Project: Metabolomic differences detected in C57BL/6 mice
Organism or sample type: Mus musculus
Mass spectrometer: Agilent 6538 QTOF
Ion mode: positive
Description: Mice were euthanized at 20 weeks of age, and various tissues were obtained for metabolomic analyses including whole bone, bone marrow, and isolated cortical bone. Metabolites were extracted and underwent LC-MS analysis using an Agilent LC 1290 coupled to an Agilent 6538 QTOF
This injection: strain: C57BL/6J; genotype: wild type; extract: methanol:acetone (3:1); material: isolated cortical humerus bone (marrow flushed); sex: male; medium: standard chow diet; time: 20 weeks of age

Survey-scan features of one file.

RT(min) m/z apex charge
8.33 109.940 8.6e4 -
8.33 122.961 8.2e4 -
8.42 113.961 1.2e4 -
8.58 138.101 2.2e4 -
8.77 138.097 2.3e4 -
8.79 124.082 2.9e5 -
9.22 136.927 1.2e4 -
9.24 104.104 4.2e5 1
9.24 258.107 2.0e5 1
9.24 280.084 1.2e5 -
9.24 537.188 9.1e4 1
9.24 184.070 3.2e4 1
9.24 111.510 1.8e4 -
9.24 605.173 1.6e4 -
9.24 135.919 1.4e4 -
9.24 166.061 1.2e4 -
9.26 221.015 3.1e4 1
9.26 118.919 2.5e4 -
9.26 281.092 1.2e4 -
9.26 622.162 1.0e4 1
9.42 124.963 9.2e3 -
10.10 124.086 2.3e5 -
10.24 124.082 2.2e5 -
10.51 138.101 1.5e4 -
10.69 138.097 1.5e4 1
11.08 124.086 1.8e5 -
11.44 124.082 1.7e5 -
11.58 138.097 1.3e4 -
13.03 138.097 9.7e3 -
13.53 138.097 1.0e4 -
14.71 124.086 8.4e4 -
14.89 124.082 8.2e4 -
15.73 124.086 7.0e4 -
17.46 124.086 3.8e4 -
17.87 113.006 9.9e3 -
18.14 112.954 1.1e4 -
18.32 124.086 2.7e4 -
18.37 106.001 6.9e4 -
18.71 112.954 1.4e4 -
18.75 104.005 3.2e4 -
18.82 131.999 2.3e4 -
18.82 113.961 1.4e4 -
18.85 122.961 1.0e5 -
18.87 109.940 1.0e5 -
18.96 141.953 9.5e3 -
19.05 115.956 1.0e4 -
19.09 194.932 1.1e4 -
19.12 140.956 9.2e3 -
19.28 100.928 9.2e3 -
20.00 124.086 1.9e4 -
20.82 124.086 1.6e4 -
22.11 107.965 4.9e4 -
22.16 147.087 1.1e4 -
22.18 124.082 1.7e6 1
22.23 138.097 2.0e5 1
22.23 166.128 1.9e4 -
22.23 217.103 1.0e4 -
22.25 152.115 2.9e4 1
22.25 139.104 1.8e4 -
22.39 217.097 1.2e4 1
22.48 243.936 1.4e4 -
22.55 284.326 1.4e4 1
22.55 200.950 1.1e4 -
22.68 137.106 1.6e4 -
22.75 362.917 1.3e4 -
22.75 200.945 1.2e4 -
22.77 217.103 9.5e3 -
22.91 217.097 1.1e4 -
22.93 216.918 2.6e4 -
23.02 200.950 1.2e4 -
23.23 200.950 1.0e4 -
23.29 362.917 1.8e4 -
23.39 702.850 1.2e4 -
23.45 608.866 1.1e4 -
23.45 200.945 9.8e3 -
23.54 362.917 1.9e4 -
23.91 137.110 1.2e4 -
24.00 362.924 1.7e4 -
24.11 362.917 1.5e4 -
24.75 124.086 1.3e5 -
